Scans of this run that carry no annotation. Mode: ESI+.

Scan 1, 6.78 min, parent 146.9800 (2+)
64.927 | 13%; 105.954 | 5%; 123.964 | 100%; 146.980 | 3%

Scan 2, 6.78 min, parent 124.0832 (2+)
73.838 | 1%; 82.053 | 2%; 83.024 | 1%; 83.056 | 3%; 83.060 | 5%; 124.087 | 100%

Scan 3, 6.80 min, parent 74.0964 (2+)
56.050 | 1%; 57.034 | 1%; 74.096 | 100%

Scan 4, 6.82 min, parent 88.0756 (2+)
60.045 | 1%; 70.065 | 24%; 72.998 | 1%; 88.076 | 100%

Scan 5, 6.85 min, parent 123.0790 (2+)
82.053 | 100%; 123.080 | 10%

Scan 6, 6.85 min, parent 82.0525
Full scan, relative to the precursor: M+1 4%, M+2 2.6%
53.994 | 8%; 54.034 | 51%; 54.035 | 7%; 55.038 | 100%; 82.053 | 96%

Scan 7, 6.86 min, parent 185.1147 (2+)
55.055 | 1%; 57.070 | 1%; 58.065 | 1%; 69.070 | 5%; 72.044 | 1%; 81.070 | 2%; 83.086 | 1%; 91.622 | 1%; 95.085 | 2%; 97.101 | 1%;
101.046 | 1%; 107.086 | 2%; 112.076 | 5%; 121.101 | 1%; 123.117 | 1%; 128.584 | 1%; 129.952 | 1%; 140.107 | 4%; 141.139 | 1%; 149.096 | 1%;
171.298 | 1%; 185.115 | 100%

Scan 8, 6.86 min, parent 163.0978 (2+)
54.034 | 44%; 55.055 | 29%; 57.070 | 98%; 59.174 | 4%; 62.496 | 4%; 75.602 | 4%; 81.045 | 32%; 83.086 | 5%; 89.060 | 100%; 91.622 | 11%;
94.001 | 4%; 95.848 | 4%; 101.096 | 7%; 107.070 | 8%; 110.257 | 4%; 113.003 | 4%; 119.219 | 5%; 122.071 | 24%; 129.732 | 4%; 163.098 | 19%;
167.536 | 5%; 171.511 | 5%

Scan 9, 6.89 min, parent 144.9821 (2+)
57.070 | 2%; 62.929 | 13%; 89.060 | 3%; 103.955 | 4%; 121.966 | 100%; 144.982 | 2%

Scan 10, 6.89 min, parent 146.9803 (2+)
64.927 | 14%; 105.045 | 4%; 105.954 | 4%; 123.964 | 100%; 146.980 | 2%

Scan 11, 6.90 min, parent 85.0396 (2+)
68.050 | 1%; 85.040 | 100%

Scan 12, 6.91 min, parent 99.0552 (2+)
54.034 | 1%; 55.037 | 1%; 56.050 | 7%; 57.021 | 1%; 57.045 | 25%; 58.029 | 32%; 58.053 | 5%; 58.065 | 5%; 59.061 | 1%; 71.049 | 4%;
71.060 | 3%; 72.044 | 19%; 79.054 | 1%; 81.045 | 1%; 81.070 | 5%; 82.048 | 10%; 82.065 | 5%; 99.055 | 100%

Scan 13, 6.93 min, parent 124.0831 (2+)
82.053 | 1%; 83.024 | 2%; 83.056 | 2%; 83.060 | 5%; 124.087 | 100%

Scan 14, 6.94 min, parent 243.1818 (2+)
57.070 | 25%; 62.060 | 16%; 67.054 | 8%; 81.070 | 11%; 85.065 | 25%; 89.060 | 10%; 102.091 | 83%; 123.117 | 39%; 125.071 | 4%; 145.049 | 5%;
161.082 | 5%; 162.076 | 8%; 164.610 | 14%; 173.123 | 13%; 193.139 | 100%; 193.640 | 9%; 202.108 | 57%; 225.163 | 7%; 243.182 | 5%; 302.196 | 20%;
324.216 | 15%; 345.238 | 42%

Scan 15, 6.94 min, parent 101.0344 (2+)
53.003 | 3%; 55.055 | 12%; 56.050 | 6%; 57.070 | 42%; 58.029 | 6%; 59.061 | 100%; 60.045 | 12%; 84.068 | 4%; 101.035 | 18%

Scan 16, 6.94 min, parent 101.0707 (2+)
53.003 | 4%; 55.055 | 18%; 56.050 | 5%; 57.070 | 58%; 58.029 | 5%; 59.061 | 100%; 60.045 | 11%; 84.068 | 3%; 101.071 | 16%

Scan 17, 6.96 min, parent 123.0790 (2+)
82.053 | 100%; 123.079 | 5%

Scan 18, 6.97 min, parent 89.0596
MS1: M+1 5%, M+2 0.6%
51.991 | 2%; 71.069 | 3%; 72.044 | 16%; 89.060 | 100%

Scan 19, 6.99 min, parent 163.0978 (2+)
54.034 | 32%; 55.055 | 30%; 57.070 | 100%; 68.105 | 5%; 78.626 | 5%; 80.884 | 5%; 81.045 | 22%; 83.085 | 9%; 89.060 | 75%; 91.352 | 5%;
92.175 | 6%; 93.422 | 5%; 101.096 | 9%; 104.115 | 5%; 107.070 | 8%; 120.330 | 5%; 122.071 | 13%; 136.087 | 6%; 144.839 | 6%; 163.098 | 37%;
178.227 | 5%; 181.789 | 5%

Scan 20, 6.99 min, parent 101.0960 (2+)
53.003 | 3%; 55.055 | 16%; 56.050 | 5%; 57.070 | 48%; 58.029 | 7%; 59.061 | 100%; 60.045 | 13%; 84.068 | 3%

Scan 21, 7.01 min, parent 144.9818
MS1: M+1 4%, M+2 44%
57.070 | 2%; 62.929 | 15%; 89.060 | 3%; 103.955 | 5%; 121.966 | 100%; 144.982 | 2%

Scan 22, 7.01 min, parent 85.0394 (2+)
85.040 | 100%; 85.076 | 2%

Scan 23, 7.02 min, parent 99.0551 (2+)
54.034 | 1%; 55.037 | 1%; 56.050 | 7%; 57.045 | 32%; 58.029 | 36%; 58.053 | 3%; 58.065 | 4%; 71.049 | 2%; 71.060 | 2%; 72.044 | 20%;
79.054 | 1%; 81.045 | 1%; 81.070 | 5%; 82.042 | 2%; 82.048 | 10%; 82.065 | 5%; 91.623 | 1%; 99.055 | 100%

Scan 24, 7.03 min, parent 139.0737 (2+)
55.055 | 4%; 56.050 | 6%; 57.021 | 19%; 57.045 | 4%; 58.029 | 9%; 68.997 | 19%; 69.034 | 3%; 69.070 | 7%; 81.045 | 5%; 83.086 | 3%;
93.070 | 7%; 95.085 | 6%; 97.065 | 8%; 98.047 | 100%; 98.071 | 8%; 99.043 | 4%; 111.008 | 17%; 111.080 | 5%; 112.051 | 4%; 121.101 | 8%;
122.071 | 5%; 139.075 | 35%

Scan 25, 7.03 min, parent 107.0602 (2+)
56.050 | 2%; 66.034 | 100%; 79.054 | 3%; 80.049 | 3%; 89.060 | 52%; 91.054 | 8%; 107.060 | 21%

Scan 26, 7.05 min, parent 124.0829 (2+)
82.053 | 27%; 83.024 | 24%; 83.056 | 43%; 83.060 | 100%

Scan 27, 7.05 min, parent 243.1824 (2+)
57.070 | 22%; 62.060 | 16%; 67.054 | 7%; 81.070 | 12%; 85.065 | 23%; 89.060 | 10%; 99.055 | 5%; 102.091 | 89%; 123.117 | 38%; 145.050 | 6%;
161.082 | 5%; 162.076 | 7%; 164.610 | 13%; 173.123 | 9%; 193.139 | 100%; 193.640 | 10%; 202.108 | 60%; 215.152 | 8%; 302.196 | 19%; 324.217 | 12%;
345.238 | 38%; 346.241 | 4%

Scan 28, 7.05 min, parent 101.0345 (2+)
53.003 | 4%; 55.055 | 19%; 56.050 | 6%; 57.070 | 63%; 58.029 | 7%; 59.061 | 100%; 60.045 | 15%; 84.068 | 4%; 101.035 | 18%

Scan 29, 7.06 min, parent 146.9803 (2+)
64.927 | 14%; 105.045 | 2%; 105.954 | 4%; 123.964 | 100%

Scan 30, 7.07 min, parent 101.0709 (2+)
53.003 | 4%; 55.055 | 21%; 56.050 | 4%; 57.070 | 63%; 58.029 | 5%; 59.061 | 100%; 60.045 | 12%; 84.068 | 3%; 101.071 | 15%

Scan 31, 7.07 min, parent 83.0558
55.055 | 51%; 56.050 | 100%

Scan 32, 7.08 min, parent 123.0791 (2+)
82.053 | 100%; 123.079 | 7%

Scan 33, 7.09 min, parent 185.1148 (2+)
57.070 | 2%; 58.065 | 1%; 59.648 | 1%; 64.900 | 1%; 68.251 | 1%; 69.070 | 1%; 81.070 | 2%; 83.085 | 1%; 93.070 | 1%; 94.785 | 1%;
95.086 | 2%; 107.086 | 1%; 109.065 | 1%; 111.777 | 1%; 114.647 | 1%; 122.096 | 2%; 123.117 | 2%; 129.018 | 2%; 140.107 | 9%; 157.101 | 1%;
185.115 | 100%; 198.475 | 1%

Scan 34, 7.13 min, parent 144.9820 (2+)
57.070 | 3%; 62.929 | 13%; 89.060 | 4%; 103.955 | 5%; 121.966 | 100%; 144.982 | 2%

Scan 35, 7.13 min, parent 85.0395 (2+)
85.040 | 100%; 85.076 | 1%

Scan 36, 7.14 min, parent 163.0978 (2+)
50.355 | 3%; 54.034 | 100%; 55.055 | 27%; 57.070 | 84%; 81.045 | 87%; 81.999 | 4%; 82.053 | 6%; 83.086 | 8%; 89.060 | 79%; 91.622 | 16%;
94.617 | 3%; 100.497 | 4%; 101.096 | 9%; 107.070 | 21%; 114.403 | 3%; 122.071 | 67%; 127.060 | 3%; 141.849 | 4%; 144.726 | 4%; 163.098 | 47%;
172.231 | 3%; 183.076 | 4%

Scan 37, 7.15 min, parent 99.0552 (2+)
54.034 | 1%; 55.037 | 1%; 55.055 | 1%; 56.050 | 8%; 57.045 | 26%; 58.029 | 31%; 58.053 | 3%; 58.065 | 5%; 59.748 | 1%; 65.008 | 1%;
71.049 | 1%; 71.060 | 3%; 72.044 | 16%; 79.054 | 2%; 81.045 | 1%; 81.070 | 5%; 82.042 | 1%; 82.048 | 8%; 82.065 | 9%; 84.192 | 1%;
99.055 | 100%; 114.039 | 1%

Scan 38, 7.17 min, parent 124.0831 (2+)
82.053 | 1%; 83.024 | 1%; 83.056 | 2%; 83.060 | 4%; 124.087 | 100%

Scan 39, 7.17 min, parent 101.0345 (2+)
53.003 | 3%; 55.055 | 14%; 56.050 | 4%; 57.070 | 49%; 58.029 | 5%; 59.061 | 100%; 60.045 | 13%; 84.068 | 4%; 101.035 | 16%

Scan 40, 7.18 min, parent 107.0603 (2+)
63.044 | 6%; 66.034 | 100%; 79.054 | 6%; 89.060 | 34%; 91.054 | 3%; 105.070 | 3%; 107.060 | 24%

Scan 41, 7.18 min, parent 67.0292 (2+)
65.039 | 1%; 67.029 | 100%

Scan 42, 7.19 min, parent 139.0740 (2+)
55.054 | 6%; 56.013 | 2%; 56.050 | 3%; 57.021 | 19%; 57.045 | 2%; 58.029 | 10%; 68.997 | 28%; 69.033 | 2%; 69.070 | 5%; 79.054 | 3%;
83.085 | 3%; 93.070 | 12%; 95.085 | 5%; 97.065 | 6%; 98.047 | 100%; 98.071 | 6%; 111.008 | 19%; 121.065 | 2%; 121.101 | 7%; 122.071 | 5%;
139.075 | 31%

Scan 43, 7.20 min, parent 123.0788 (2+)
82.053 | 100%; 123.079 | 7%

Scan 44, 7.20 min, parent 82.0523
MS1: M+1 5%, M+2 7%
54.034 | 19%; 55.038 | 82%; 57.956 | 9%; 67.029 | 14%; 82.053 | 100%

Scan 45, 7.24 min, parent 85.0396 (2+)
68.050 | 1%; 85.040 | 100%

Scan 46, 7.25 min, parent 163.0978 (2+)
54.034 | 100%; 55.054 | 19%; 57.070 | 80%; 60.982 | 4%; 81.045 | 92%; 82.052 | 4%; 83.086 | 6%; 89.060 | 74%; 91.623 | 4%; 95.032 | 3%;
101.096 | 18%; 107.070 | 8%; 112.069 | 3%; 112.878 | 3%; 122.071 | 81%; 123.079 | 4%; 136.087 | 6%; 140.082 | 4%; 163.098 | 52%; 174.301 | 4%;
175.020 | 4%; 176.061 | 4%

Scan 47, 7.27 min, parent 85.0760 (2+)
57.045 | 10%; 67.054 | 12%; 68.050 | 48%; 85.076 | 100%

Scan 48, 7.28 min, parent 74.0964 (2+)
56.050 | 2%; 57.034 | 1%; 74.096 | 100%

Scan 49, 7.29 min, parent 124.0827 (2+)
82.053 | 31%; 83.024 | 26%; 83.056 | 44%; 83.060 | 100%

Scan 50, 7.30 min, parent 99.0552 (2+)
54.034 | 1%; 55.038 | 2%; 56.050 | 9%; 57.045 | 25%; 58.029 | 35%; 58.053 | 4%; 58.065 | 8%; 67.048 | 1%; 71.049 | 4%; 71.061 | 1%;
72.044 | 19%; 81.045 | 1%; 81.070 | 4%; 82.048 | 11%; 82.065 | 9%; 84.056 | 1%; 91.623 | 1%; 99.055 | 100%; 101.624 | 1%

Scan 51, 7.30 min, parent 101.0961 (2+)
53.003 | 4%; 55.055 | 22%; 56.050 | 5%; 57.070 | 69%; 58.029 | 5%; 59.061 | 100%; 60.045 | 13%; 84.068 | 3%

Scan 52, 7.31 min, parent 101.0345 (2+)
53.003 | 4%; 55.055 | 23%; 56.050 | 5%; 57.070 | 80%; 58.029 | 6%; 59.061 | 100%; 60.045 | 17%; 84.068 | 3%; 101.035 | 18%

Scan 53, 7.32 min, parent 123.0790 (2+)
82.053 | 100%; 123.079 | 6%

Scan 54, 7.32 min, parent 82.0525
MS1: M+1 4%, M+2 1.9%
54.034 | 19%; 55.038 | 45%; 78.888 | 12%; 82.053 | 100%

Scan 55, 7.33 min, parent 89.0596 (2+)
54.850 | 3%; 56.407 | 3%; 57.229 | 3%; 59.259 | 3%; 61.275 | 3%; 64.597 | 3%; 69.446 | 3%; 71.069 | 5%; 72.044 | 21%; 76.327 | 4%;
80.158 | 3%; 83.657 | 3%; 89.060 | 100%; 91.622 | 6%

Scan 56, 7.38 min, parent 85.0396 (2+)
68.050 | 1%; 85.040 | 100%

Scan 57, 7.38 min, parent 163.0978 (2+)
54.034 | 78%; 55.055 | 41%; 57.070 | 100%; 60.383 | 4%; 67.085 | 4%; 67.668 | 4%; 73.186 | 4%; 74.308 | 4%; 81.045 | 47%; 82.506 | 5%;
83.085 | 8%; 87.764 | 5%; 89.060 | 89%; 98.450 | 6%; 101.096 | 27%; 107.070 | 25%; 111.783 | 5%; 122.071 | 63%; 126.968 | 4%; 134.045 | 5%;
163.098 | 55%

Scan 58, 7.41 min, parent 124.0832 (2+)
82.053 | 1%; 83.024 | 2%; 83.056 | 2%; 83.060 | 5%; 124.087 | 100%

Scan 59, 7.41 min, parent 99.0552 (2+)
54.034 | 1%; 55.038 | 2%; 56.050 | 4%; 57.045 | 25%; 58.029 | 39%; 58.053 | 1%; 58.065 | 1%; 71.049 | 2%; 71.060 | 3%; 72.044 | 18%;
79.054 | 1%; 81.070 | 5%; 82.048 | 8%; 82.065 | 2%; 84.055 | 1%; 99.055 | 100%

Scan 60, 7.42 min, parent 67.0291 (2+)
50.013 | 1%; 65.039 | 1%; 67.029 | 100%

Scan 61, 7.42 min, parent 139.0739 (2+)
55.054 | 6%; 56.050 | 5%; 57.021 | 18%; 57.045 | 3%; 58.029 | 6%; 67.054 | 3%; 68.997 | 51%; 69.070 | 7%; 83.049 | 4%; 93.070 | 15%;
95.085 | 7%; 97.065 | 23%; 97.076 | 12%; 98.047 | 100%; 98.071 | 6%; 98.097 | 6%; 111.008 | 46%; 111.081 | 4%; 121.101 | 29%; 122.071 | 7%;
139.075 | 46%; 150.309 | 3%

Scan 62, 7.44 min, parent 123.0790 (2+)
82.053 | 100%; 123.079 | 5%

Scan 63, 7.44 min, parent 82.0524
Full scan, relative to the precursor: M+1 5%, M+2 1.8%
55.037 | 51%; 61.874 | 37%; 71.109 | 32%; 82.053 | 100%

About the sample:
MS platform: Thermo Exactive Plus Orbitrap
Run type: blank
Method: HILIC, positive mode
Study: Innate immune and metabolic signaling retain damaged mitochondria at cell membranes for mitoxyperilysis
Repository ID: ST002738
